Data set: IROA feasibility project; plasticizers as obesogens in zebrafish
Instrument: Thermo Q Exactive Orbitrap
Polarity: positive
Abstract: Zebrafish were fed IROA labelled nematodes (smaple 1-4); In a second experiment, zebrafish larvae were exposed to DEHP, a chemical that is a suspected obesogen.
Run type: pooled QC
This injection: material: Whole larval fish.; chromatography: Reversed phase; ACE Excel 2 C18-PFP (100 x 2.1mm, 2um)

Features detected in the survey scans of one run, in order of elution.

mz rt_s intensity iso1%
154.497 35 6.7e4 -
88.953 35 4.9e4 -
274.047 35 4.5e4 -
174.024 35 4.5e4 -
72.009 35 4.4e4 -
111.968 35 4.2e4 -
86.026 35 4.2e4 -
103.526 35 3.7e4 -
247.943 35 3.5e4 -
71.011 35 3.3e4 -
156.014 35 1.1e5 -
169.045 35 9.3e4 -
94.521 35 7.0e4 -
86.962 35 6.5e4 -
80.016 35 6.1e4 -
96.526 35 5.6e4 -
132.998 35 5.1e4 -
199.996 35 4.8e4 -
134.997 35 4.2e4 -
171.006 35 4.1e4 -
215.981 35 3.5e4 -
230.889 35 3.4e4 -
98.969 35 3.3e4 -
155.974 35 3.3e4 -
162.008 35 3.3e5 -
129.019 35 3.2e5 -
129.492 35 3.1e5 -
88.965 35 3.1e5 -
111.039 35 2.5e5 -
111.009 35 2.2e5 -
91.524 35 2.2e5 -
139.999 35 2.2e5 -
88.525 35 2.1e5 -
104.008 35 1.9e5 -
130.993 35 1.8e5 -
82.022 35 1.8e5 -
146.029 35 1.8e5 15
177.957 35 1.8e5 -
99.003 35 1.7e5 -
93.984 35 1.6e5 -
96.470 35 1.5e5 -
97.534 35 1.5e5 -
97.991 35 1.4e5 -
90.020 35 1.4e5 -
88.521 35 1.3e5 -
111.995 35 1.3e5 -
220.928 35 1.2e5 -
221.928 35 1.2e5 -
233.966 35 1.2e5 -
173.929 35 1.0e5 -
91.542 35 1.0e5 -
151.908 35 9.7e4 -
115.481 35 9.1e4 -
132.903 35 8.7e4 -
105.963 35 8.7e4 -
73.532 35 8.5e4 -
77.957 35 8.4e4 -
82.014 35 7.6e4 -
271.916 35 7.4e4 -
151.994 35 6.9e4 -
106.539 35 6.7e4 -
133.983 35 6.6e4 -
87.465 35 6.3e4 -
190.002 35 6.1e4 -
93.015 35 6.1e4 -
163.045 35 6.0e4 -
92.024 35 5.1e4 -
186.019 35 5.0e4 -
158.972 35 4.8e4 -
104.030 35 4.8e4 -
176.980 35 4.7e4 -
111.976 35 4.5e4 -
134.992 35 4.0e4 -
240.940 35 4.0e4 -
279.910 35 3.8e4 -
83.013 35 3.6e4 -
192.940 35 3.3e4 -
179.902 35 3.2e5 -
139.963 35 3.1e5 -
83.536 35 3.0e5 -
106.476 35 3.0e5 -
241.938 35 2.5e5 -
169.960 35 2.4e5 8
100.029 35 2.4e5 -
81.014 35 2.3e5 -
214.916 35 2.3e5 -
88.465 35 2.2e5 -
222.929 35 2.2e5 -
83.037 35 2.1e5 -
142.989 35 2.1e5 -
102.535 35 1.8e5 -
232.928 35 1.6e5 -
140.961 35 1.4e5 -
70.514 35 1.4e5 -
137.497 35 1.4e5 -
195.967 35 1.4e5 -
178.901 35 1.3e5 -
94.045 35 1.2e5 -
211.002 35 1.2e5 -
126.998 35 1.1e5 -
147.989 35 1.1e5 -
200.912 35 1.1e5 -
105.003 35 1.1e5 -
128.487 35 1.1e5 -
86.993 35 1.1e5 -
312.860 35 1.0e5 -
102.518 35 9.9e4 -
255.943 35 9.9e4 -
125.486 35 9.8e4 -
157.973 35 9.7e4 -
98.972 35 9.6e4 -
105.476 35 8.5e4 -
100.932 35 8.4e4 -
142.977 35 8.3e4 -
135.494 35 7.7e4 -
203.034 35 6.8e4 -
132.489 35 6.7e4 -
72.009 35 6.7e4 -
273.954 35 6.5e4 -
79.516 35 6.4e4 -
83.517 35 6.3e4 -
123.503 35 6.1e4 -
210.950 35 5.7e4 -
136.008 35 4.7e4 -
151.982 35 4.3e4 -
95.031 35 3.8e4 -
104.908 35 3.8e4 -
248.899 35 3.7e4 -
250.889 35 3.5e4 -
80.993 35 3.3e4 -
123.483 35 3.3e4 -
113.528 35 3.2e4 -
133.976 35 3.2e4 -
144.992 36 2.3e5 16
105.976 36 2.1e5 -
169.976 36 1.8e5 -
185.023 36 1.7e5 -
153.908 36 1.7e5 -
187.986 36 1.4e5 -
152.906 36 1.3e5 -
115.981 36 1.2e5 -
173.030 36 9.4e4 -
105.492 36 6.8e4 -
131.481 36 6.4e4 -
137.492 36 6.2e4 -
93.024 36 5.8e4 -
181.100 36 5.5e4 -
219.927 36 5.4e4 -
267.918 36 4.7e4 -
226.891 36 4.6e4 -
113.499 36 4.0e4 -
104.523 36 3.8e4 -
250.938 36 3.3e4 -
97.029 36 2.4e5 -
148.502 36 1.3e5 -
135.994 36 8.7e4 -
77.957 36 7.9e4 -
234.873 36 5.6e4 -
148.027 36 3.9e4 -
239.937 36 3.7e4 -
111.541 36 3.6e4 -
151.005 36 2.2e5 -
136.495 36 1.3e5 -
114.981 36 7.9e4 -
242.933 36 4.3e4 -
80.020 36 3.3e4 -
89.967 36 3.3e4 -
140.486 36 3.2e4 -
167.977 36 7.3e4 -
141.072 36 4.8e4 -
124.037 36 3.6e4 -
193.989 37 8.2e4 -
160.973 37 5.0e4 -
146.081 37 1.1e5 -
164.104 37 4.2e4 -
201.992 38 1.2e5 -
84.081 38 8.0e4 -
129.102 38 4.8e4 -
70.065 38 4.8e4 -
173.997 38 4.8e4 -
134.094 38 3.2e4 -
126.079 38 3.2e4 -
104.992 38 1.2e5 -
185.090 38 8.9e4 -
234.915 38 6.6e4 -
217.049 38 3.5e4 -
148.110 38 3.4e4 -
154.984 38 3.0e5 -
175.124 38 2.7e5 -
204.960 38 1.5e5 -
152.947 38 9.4e4 -
193.973 38 9.2e4 -
155.079 38 8.4e4 -
191.098 38 8.0e4 -
138.104 38 4.7e4 -
135.973 38 4.6e4 -
168.115 38 4.6e4 -
295.124 38 3.9e4 -
174.123 38 3.9e4 -
152.120 38 3.8e4 -
